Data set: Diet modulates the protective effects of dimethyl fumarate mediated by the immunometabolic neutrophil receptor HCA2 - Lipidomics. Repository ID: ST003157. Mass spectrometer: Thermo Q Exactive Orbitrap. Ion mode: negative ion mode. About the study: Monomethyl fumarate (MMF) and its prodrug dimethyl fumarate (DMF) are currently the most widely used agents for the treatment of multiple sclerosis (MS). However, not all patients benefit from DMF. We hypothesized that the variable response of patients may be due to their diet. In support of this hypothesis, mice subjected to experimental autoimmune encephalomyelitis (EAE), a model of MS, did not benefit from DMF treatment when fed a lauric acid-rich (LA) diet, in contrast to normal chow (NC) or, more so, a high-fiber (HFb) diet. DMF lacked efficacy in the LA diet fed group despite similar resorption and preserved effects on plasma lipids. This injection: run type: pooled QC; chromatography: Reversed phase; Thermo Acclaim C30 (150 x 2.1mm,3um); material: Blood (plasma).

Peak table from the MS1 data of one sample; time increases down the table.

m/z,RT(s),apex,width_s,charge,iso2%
1335.599,932,4.2e4,17,-,-
1064.656,932,3.4e4,18,-,-
814.599,934,1.2e5,13,1,-
799.667,934,7.1e4,17,1,25
1131.638,934,6.4e4,19,1,-
1267.612,934,5.1e4,19,1,-
927.677,935,1.5e5,17,1,-
686.425,935,9.6e4,6,1,-
676.397,935,6.8e4,11,-,-
658.395,935,6.3e4,11,-,-
648.366,935,6.3e4,6,-,-
714.458,935,5.1e4,11,-,-
882.584,935,3.8e4,18,-,-
336.859,935,3.6e4,11,-,-
1063.651,937,9.0e4,16,-,-
894.662,937,5.6e4,20,1,-
802.818,937,3.5e4,11,-,-
666.842,938,4.4e4,31,-,-
833.615,938,3.9e4,60,-,-
1279.618,938,3.7e4,27,1,-
1383.874,938,3.5e4,9,1,-
650.870,938,3.2e4,39,-,-
1496.921,940,2.4e5,11,1,45
1564.908,940,6.0e4,9,-,-
842.629,940,5.1e4,12,1,-
804.578,940,4.2e4,78,-,-
932.602,941,3.2e4,11,-,-
700.604,943,1.7e5,9,-,-
864.614,943,1.3e5,9,1,-
637.591,944,1.5e5,9,1,-
727.623,944,1.1e5,10,1,-
806.611,944,9.2e4,18,1,-
654.582,944,5.6e4,10,1,-
591.586,944,4.3e4,10,1,-
1143.644,944,4.1e4,27,1,-
871.696,946,2.6e5,15,1,18
854.676,946,2.0e5,11,1,-
886.658,946,1.6e5,18,1,13
833.678,946,1.2e5,16,1,14
808.670,946,8.4e4,11,1,-
782.610,946,8.1e4,11,1,-
939.683,946,7.1e4,20,1,21
1036.756,946,5.9e4,9,1,-
1007.670,946,4.2e4,16,1,-
678.608,948,7.4e4,10,1,-
892.647,948,5.9e4,12,-,-
632.601,948,5.1e4,10,1,-
695.598,948,3.7e4,10,1,-
668.579,948,3.6e4,9,-,-
790.600,948,3.2e4,23,1,-
812.666,949,6.5e4,10,1,-
901.666,949,3.2e4,18,1,-
582.883,951,3.4e4,109,-,-
816.616,952,2.6e5,13,1,-
884.604,952,5.9e4,13,1,-
952.592,952,3.5e4,12,1,-
893.650,952,3.1e4,13,-,-
674.589,953,2.3e5,10,1,31
701.608,953,2.0e5,10,1,-
844.691,958,3.8e5,10,-,-
890.697,958,2.0e5,10,1,15
877.705,958,1.1e5,12,1,20
842.676,958,1.1e5,10,1,-
958.686,958,7.9e4,10,1,-
880.669,958,6.5e4,10,1,42
796.670,958,5.4e4,10,-,-
830.676,958,5.0e4,9,-,-
1406.565,958,3.2e4,15,-,-
1389.578,959,1.4e5,15,1,24
1039.613,959,6.0e4,13,1,49
1199.631,959,5.7e4,15,1,-
868.691,959,5.5e4,9,1,-
652.591,959,5.2e4,14,1,-
1335.606,959,4.9e4,17,1,-
1243.575,959,4.9e4,15,1,43
1403.595,959,4.5e4,15,1,-
1134.619,959,3.8e4,12,1,-
1066.630,959,3.7e4,13,1,-
606.585,959,3.6e4,14,-,-
862.670,959,3.5e4,19,1,-
945.692,959,3.5e4,11,1,-
780.595,959,3.2e4,12,1,-
998.644,959,3.2e4,15,1,-
896.679,959,3.2e4,24,-,-
1321.591,961,1.8e5,15,1,21
971.625,961,5.4e4,14,1,55
1131.643,961,5.1e4,15,1,-
1311.560,961,5.1e4,15,1,38
903.638,961,4.7e4,13,1,45
840.616,961,3.4e4,14,1,-
510.806,961,3.4e4,11,-,-
496.790,961,3.3e4,12,-,-
1270.590,961,3.3e4,17,1,-
991.611,961,3.1e4,13,1,-
650.365,961,3.1e4,12,-,-
1117.629,963,3.5e5,15,1,23
1185.617,963,2.9e5,15,1,16
1253.603,963,2.1e5,15,1,25
866.631,963,1.3e5,11,1,-
1457.566,963,1.0e5,15,1,-
1525.553,963,7.9e4,15,1,34
1267.618,963,6.7e4,12,1,-
1175.588,963,6.2e4,12,1,38
1063.656,963,5.8e4,15,1,-
1107.601,963,5.6e4,15,1,42
694.638,963,5.6e4,15,1,-
1593.540,963,5.0e4,17,1,31
1471.581,963,5.0e4,15,1,-
1539.568,963,4.6e4,17,1,-
995.669,963,4.4e4,17,1,-
1379.550,963,3.6e4,15,1,55
1202.604,963,3.6e4,15,1,-
1447.540,963,3.6e4,15,1,48
740.645,963,3.3e4,13,-,-
686.427,964,8.0e4,19,1,-
658.396,964,6.0e4,19,1,-
704.430,964,4.8e4,27,1,-
1661.529,964,3.6e4,17,1,-
714.459,966,4.4e4,17,1,-
541.465,967,6.0e4,12,1,-
668.623,970,6.1e4,13,1,-
808.626,971,1.4e5,10,1,16
876.616,971,3.4e4,10,1,-
832.650,973,2.9e5,9,1,42
910.665,973,2.6e5,10,1,20
859.664,973,2.1e5,9,1,15
978.653,973,8.6e4,9,1,-
886.704,973,4.3e4,9,1,-
731.565,973,4.3e4,9,1,-
864.676,974,5.4e4,10,1,40
782.612,974,5.4e4,12,1,-
856.693,974,4.3e4,9,-,-
874.704,975,2.7e5,10,1,16
828.698,975,1.8e5,9,1,15
942.692,975,6.1e4,10,1,-
842.637,975,5.8e4,15,1,-
678.608,975,4.6e4,10,1,24
891.694,975,3.4e4,10,1,-
632.602,975,3.1e4,10,1,-
693.551,977,9.5e4,9,1,16
756.596,977,7.3e4,12,1,-
652.630,983,5.8e4,9,-,-
723.599,985,3.2e4,9,1,-
922.697,986,4.9e4,22,1,-
806.608,989,8.8e4,14,1,-
781.511,989,7.3e4,11,-,-
684.591,991,3.3e5,11,1,10
808.522,991,9.2e4,11,1,98
791.540,991,8.9e4,9,1,-
774.529,991,7.5e4,11,1,-
736.649,991,7.1e4,11,1,-
774.561,991,4.4e4,9,1,60
812.518,991,4.4e4,9,1,-
940.799,991,4.1e4,11,1,-
706.638,991,4.0e4,11,1,-
728.541,991,3.4e4,11,-,-
541.464,991,3.4e4,9,1,-
758.610,993,2.3e5,11,1,42
826.681,993,1.0e5,11,1,-
872.685,993,9.4e4,13,1,-
885.710,993,5.5e4,16,1,25
826.598,993,5.3e4,11,1,-
940.675,993,3.1e4,9,1,-
729.548,994,6.8e4,16,1,-
896.678,996,8.8e4,21,1,-
726.564,996,3.1e4,7,1,-
1545.387,998,3.4e4,6,1,-
688.604,1000,2.1e5,10,1,30
715.623,1000,1.3e5,10,1,-
808.624,1002,1.5e5,11,1,26
782.506,1002,5.6e4,11,1,85
734.593,1002,4.1e4,9,-,-
748.513,1002,3.8e4,8,-,-
882.707,1002,3.2e4,7,-,-
1209.585,1004,5.9e4,11,1,-
765.522,1004,5.5e4,11,-,-
1277.570,1004,4.0e4,12,-,-
1345.560,1004,3.9e4,14,-,-
1379.628,1004,3.2e4,14,-,-
1403.591,1006,3.5e5,16,1,26
1471.578,1006,2.7e5,16,1,26
1213.646,1006,1.6e5,12,1,-
1281.632,1006,1.3e5,16,1,-
1121.613,1006,1.2e5,16,1,48
1189.601,1006,1.1e5,16,1,36
1077.671,1006,1.1e5,14,1,20
941.698,1006,1.1e5,13,1,-
873.711,1006,1.1e5,10,1,-
917.651,1006,1.0e5,17,1,42
1393.562,1006,9.9e4,14,1,50
1009.684,1006,9.8e4,14,1,-
1461.549,1006,7.6e4,16,1,56
1621.571,1006,7.0e4,16,1,-
1554.587,1006,6.7e4,16,-,-
2082.304,1006,6.6e4,8,1,49
1810.360,1006,5.8e4,12,1,65
1488.563,1006,5.7e4,14,1,37
1141.598,1006,5.6e4,12,1,-
1073.609,1006,5.3e4,17,1,-
1005.623,1006,5.2e4,17,1,-
1743.524,1006,4.8e4,19,-,-
1311.643,1006,4.5e4,12,-,-
1543.553,1006,4.5e4,14,-,-
1597.521,1006,4.5e4,17,1,61
859.623,1006,4.5e4,8,-,-
1475.568,1006,4.3e4,18,-,-
1811.509,1006,3.9e4,17,1,-
1107.680,1006,3.6e4,17,-,-
2218.264,1006,3.6e4,8,-,-
1039.693,1006,3.5e4,14,-,-
903.720,1006,3.4e4,16,-,-
1757.540,1006,3.3e4,19,-,-
1271.604,1006,3.3e4,16,-,-
1624.544,1006,3.1e4,18,1,-
989.649,1006,3.1e4,14,-,-
708.652,1008,1.7e5,11,1,12
1539.566,1008,1.7e5,16,1,32
1417.607,1008,1.4e5,12,1,16
1607.553,1008,1.2e5,14,1,34
1349.619,1008,1.2e5,17,1,33
1053.627,1008,1.2e5,14,1,48
1145.659,1008,1.2e5,14,1,16
985.639,1008,1.1e5,12,1,46
1257.587,1008,1.1e5,16,1,39
1485.596,1008,9.4e4,16,1,-
754.657,1008,8.8e4,11,1,-
1148.629,1008,8.1e4,16,-,-
1080.643,1008,7.9e4,16,1,-
876.683,1008,7.6e4,16,1,-
1352.591,1008,7.3e4,12,1,-
1216.617,1008,7.1e4,16,1,-
1675.541,1008,7.0e4,17,1,46
1420.578,1008,6.5e4,17,1,-
1878.342,1008,6.0e4,10,1,-
1284.601,1008,5.9e4,17,1,-
2014.314,1008,5.9e4,8,1,53
1529.536,1008,5.7e4,18,1,64
1742.370,1008,5.6e4,10,1,67
1946.326,1008,5.5e4,9,1,-
944.670,1008,5.4e4,14,1,-
851.664,1008,4.8e4,14,1,-
744.629,1008,4.6e4,13,1,-
1689.559,1008,4.6e4,16,1,-
1674.383,1008,4.5e4,11,1,49
2150.286,1008,4.1e4,11,1,-
1261.596,1008,4.0e4,14,-,-
1407.581,1008,3.5e4,12,1,-
495.480,1008,3.1e4,60,-,-
682.636,1009,1.8e5,10,1,11
728.642,1009,7.8e4,10,1,-
1012.658,1009,6.7e4,14,1,-
1556.556,1009,3.7e4,14,1,-
509.496,1009,3.2e4,132,-,-
1553.582,1010,8.0e4,16,-,-
1325.574,1010,7.8e4,17,1,60
888.671,1010,5.6e4,21,1,-
1665.512,1010,3.1e4,12,1,-
498.785,1012,4.9e4,15,-,-
1149.636,1012,4.9e4,14,-,-
718.613,1012,4.1e4,10,-,-
1744.531,1012,3.2e4,14,-,-
1487.601,1013,3.3e4,16,-,-
992.666,1014,1.8e5,10,1,20
900.717,1014,8.4e4,8,1,23
1060.652,1014,7.2e4,6,1,-
870.706,1014,6.5e4,7,-,-
784.624,1014,6.0e4,10,1,-
1104.867,1014,5.3e4,7,1,-
1196.629,1014,3.7e4,7,-,-
1128.640,1014,3.3e4,9,-,-
974.588,1014,3.2e4,8,-,-
832.611,1018,5.0e4,55,-,-
694.638,1019,2.6e5,10,1,12
692.622,1019,1.8e5,10,1,-
648.632,1019,1.8e5,10,1,-
646.616,1019,1.1e5,9,1,-
711.628,1019,1.0e5,8,1,-
684.611,1019,9.0e4,8,-,-
709.612,1019,6.7e4,10,1,-
682.593,1019,6.5e4,10,-,-
686.608,1019,3.5e4,7,1,-
938.691,1020,9.0e4,17,1,20
668.624,1029,2.4e5,10,1,13
622.618,1029,1.6e5,10,1,10
685.614,1029,9.8e4,10,1,-
658.595,1029,8.2e4,10,1,31
706.640,1032,4.5e4,10,1,-
844.648,1032,4.0e4,19,1,-
745.618,1036,7.3e4,9,1,17
598.856,1036,4.9e4,127,-,-
555.480,1038,1.7e5,9,1,7
984.746,1038,1.1e5,12,1,-
722.670,1038,3.5e4,15,1,-
677.554,1039,3.4e5,9,1,14
702.620,1039,3.2e5,11,1,36
729.639,1039,2.1e5,11,1,12
914.691,1039,1.1e5,17,1,19
734.831,1039,4.6e4,192,-,-
780.637,1039,4.0e4,9,1,-
830.548,1039,3.8e4,8,1,-
680.859,1039,3.6e4,186,-,-
676.400,1041,9.8e4,38,-,-
686.428,1041,7.6e4,40,1,-
658.397,1041,6.0e4,41,1,-
779.540,1041,5.9e4,9,1,-
394.892,1041,5.8e4,49,-,-
666.844,1041,5.7e4,101,-,-
704.431,1041,4.9e4,33,1,40
769.511,1041,3.8e4,9,-,-
612.871,1041,3.6e4,158,-,-
678.397,1041,3.5e4,39,1,-
802.819,1041,3.4e4,193,-,-
408.908,1041,3.3e4,34,-,-
770.517,1041,3.3e4,9,-,-
530.868,1041,3.2e4,200,-,-
649.371,1041,3.2e4,37,-,-
697.613,1043,3.7e5,10,1,10
670.594,1043,3.5e5,9,1,32
1010.763,1043,6.2e4,13,1,-
762.529,1043,4.4e4,8,1,-
798.519,1043,3.8e4,9,1,-
796.522,1043,3.4e4,10,1,-
738.665,1044,4.2e4,11,1,-
498.786,1045,6.0e4,15,-,-
512.801,1045,5.6e4,13,-,-
696.655,1047,4.3e4,14,-,-
873.712,1048,1.9e5,17,1,16
941.700,1050,5.0e4,17,1,28
870.709,1051,8.3e4,11,1,21
824.704,1051,3.2e4,9,1,-
960.750,1056,1.7e5,12,1,21
1028.737,1056,3.4e4,10,1,-
678.646,1058,3.8e4,9,1,-
986.762,1059,8.7e4,13,1,-
626.364,1063,6.4e4,11,1,-
726.290,1063,5.9e4,11,1,-
716.261,1063,5.0e4,11,1,37
712.632,1064,4.6e4,8,-,-
982.799,1064,3.8e4,9,1,-
682.640,1066,2.2e5,9,1,11
636.634,1066,1.4e5,9,1,11
699.631,1066,7.7e4,9,1,-
672.612,1067,8.0e4,9,1,34
786.644,1067,3.7e4,17,1,-
736.686,1072,6.5e4,12,1,-
782.693,1072,3.6e4,10,1,-
874.693,1073,3.7e4,25,1,-
680.659,1075,9.0e4,12,1,-
726.665,1075,7.5e4,12,1,16
762.625,1077,9.5e4,10,1,-
808.615,1077,8.2e4,10,1,28
738.664,1077,7.7e4,10,1,-
708.653,1077,5.9e4,11,1,-
793.555,1077,5.0e4,11,1,-
730.556,1077,4.7e4,10,1,-
783.526,1077,4.5e4,10,1,30
776.576,1077,4.5e4,11,1,-
942.814,1077,4.2e4,9,1,-
728.559,1077,4.2e4,9,-,-
716.636,1077,4.1e4,12,1,-
1334.245,1077,3.5e4,7,1,-
772.665,1077,3.1e4,13,1,40
810.537,1079,1.1e5,10,1,102
776.544,1079,8.3e4,10,1,-
710.669,1080,8.4e4,14,1,-
1004.771,1080,4.0e4,10,1,-
756.675,1082,4.8e4,13,1,-
884.724,1083,4.0e4,8,1,-
916.707,1092,4.4e4,20,1,-
1012.778,1094,1.2e5,11,1,-
696.655,1100,3.5e5,11,1,11
650.649,1100,2.0e5,9,1,11
676.399,1100,1.4e5,6,1,34
686.626,1100,1.2e5,9,1,41
713.645,1100,1.1e5,11,1,12
648.367,1100,1.1e5,6,1,35
686.428,1100,1.1e5,6,1,-
658.397,1100,8.5e4,8,1,-
704.431,1100,7.1e4,6,1,46
714.460,1100,6.6e4,6,1,-
732.462,1100,4.2e4,6,-,-
742.491,1100,3.3e4,9,-,-
1038.797,1101,3.1e4,18,1,-
766.697,1102,3.3e4,14,1,-
694.675,1106,7.3e4,12,1,-
740.682,1106,6.4e4,15,1,14
724.687,1107,5.4e4,11,1,-
1056.766,1108,4.5e4,12,1,-
988.779,1110,2.0e5,12,1,31
708.655,1110,2.0e5,10,1,-
662.649,1110,1.2e5,8,1,10
698.626,1110,7.2e4,10,1,33
725.645,1110,7.2e4,10,1,-
1014.792,1111,6.8e4,16,1,-
748.846,1118,3.2e4,203,-,-
537.528,1120,3.3e4,104,1,-
964.779,1120,3.1e4,21,1,-
945.679,1122,4.0e4,9,-,-
648.368,1123,5.8e4,16,1,38
658.397,1123,5.3e4,16,-,-
